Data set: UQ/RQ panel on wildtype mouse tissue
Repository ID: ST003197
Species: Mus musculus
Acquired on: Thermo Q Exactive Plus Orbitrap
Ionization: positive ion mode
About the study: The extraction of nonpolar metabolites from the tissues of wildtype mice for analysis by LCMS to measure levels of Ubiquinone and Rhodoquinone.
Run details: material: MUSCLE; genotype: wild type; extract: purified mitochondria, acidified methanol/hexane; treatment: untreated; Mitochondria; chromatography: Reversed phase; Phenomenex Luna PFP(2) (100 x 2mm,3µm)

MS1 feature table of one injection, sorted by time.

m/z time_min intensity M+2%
880.613 9.10 1.5e4 -
943.713 9.10 1.3e4 -
898.748 9.10 2.6e4 -
648.472 9.10 1.4e4 -
683.433 9.10 1.3e4 -
891.685 9.10 2.1e4 -
939.730 9.10 2.0e4 -
835.578 9.10 1.7e4 -
841.669 9.10 1.5e4 -
643.520 9.10 1.5e4 -
700.559 9.10 1.4e4 -
639.618 9.11 1.7e4 -
749.549 9.11 1.2e4 -
673.524 9.11 1.2e4 -
674.508 9.11 1.3e4 -
633.452 9.11 1.2e4 -
727.462 9.12 2.1e4 -
924.760 9.12 2.0e4 -
629.495 9.12 1.8e4 -
659.517 9.12 1.5e4 -
915.689 9.12 1.3e4 -
633.639 9.12 1.2e4 -
734.815 9.12 2.7e4 -
913.720 9.12 2.1e4 -
912.715 9.12 2.0e4 -
908.683 9.12 1.2e4 -
751.520 9.13 1.9e4 -
776.577 9.13 1.5e4 -
746.560 9.13 1.4e4 -
880.627 9.13 1.3e4 -
792.590 9.13 2.1e4 -
710.510 9.13 1.9e4 -
789.614 9.13 1.2e4 -
638.618 9.14 3.1e4 -
907.671 9.14 2.6e4 -
690.525 9.14 1.9e4 -
649.438 9.14 1.9e4 -
677.493 9.14 1.7e4 -
886.704 9.14 1.7e4 -
629.503 9.14 1.7e4 -
865.657 9.14 1.4e4 -
938.726 9.14 1.3e4 -
902.684 9.14 1.2e4 -
899.751 9.14 1.5e4 -
943.721 9.14 1.3e4 -
774.579 9.14 1.2e4 -
632.638 9.14 1.9e4 -
727.459 9.14 1.7e4 -
721.499 9.14 1.4e4 -
673.528 9.14 1.2e4 -
706.507 9.15 1.3e4 -
693.473 9.16 1.2e4 -
732.550 9.16 1.8e4 -
796.541 9.16 1.8e4 -
656.527 9.17 1.5e4 -
880.623 9.17 1.4e4 -
789.612 9.17 1.3e4 -
639.652 9.17 1.2e4 -
648.467 9.17 1.5e4 -
732.555 9.17 2.1e4 -
924.760 9.17 1.5e4 -
886.705 9.18 1.3e4 -
907.675 9.18 1.7e4 -
693.471 9.18 1.3e4 -
624.613 9.18 1.3e4 -
817.471 9.19 1.5e4 -
632.476 9.19 1.2e4 -
841.674 9.19 1.6e4 -
697.656 9.19 2.0e4 -
879.620 9.19 2.1e4 -
751.526 9.19 2.1e4 -
753.511 9.19 2.0e4 -
702.524 9.19 1.8e4 -
746.559 9.19 1.4e4 -
689.524 9.19 1.4e4 -
908.681 9.19 1.3e4 -
937.723 9.20 2.3e4 -
907.659 9.20 2.0e4 -
892.686 9.20 1.8e4 -
891.696 9.20 1.7e4 -
629.501 9.20 1.6e4 -
677.487 9.20 1.6e4 -
819.592 9.20 1.5e4 -
854.586 9.20 1.2e4 -
647.461 9.20 1.2e4 -
935.704 9.20 2.0e4 -
837.591 9.20 1.3e4 -
727.465 9.21 2.0e4 -
643.515 9.21 1.5e4 -
891.689 9.21 1.5e4 -
793.587 9.21 1.4e4 -
656.531 9.21 1.3e4 -
707.486 9.21 1.2e4 -
673.534 9.21 1.6e4 -
788.602 9.21 1.5e4 -
868.686 9.21 1.3e4 -
639.619 9.21 1.2e4 -
791.564 9.22 1.3e4 -
677.477 9.22 1.2e4 -
638.642 9.22 2.2e4 -
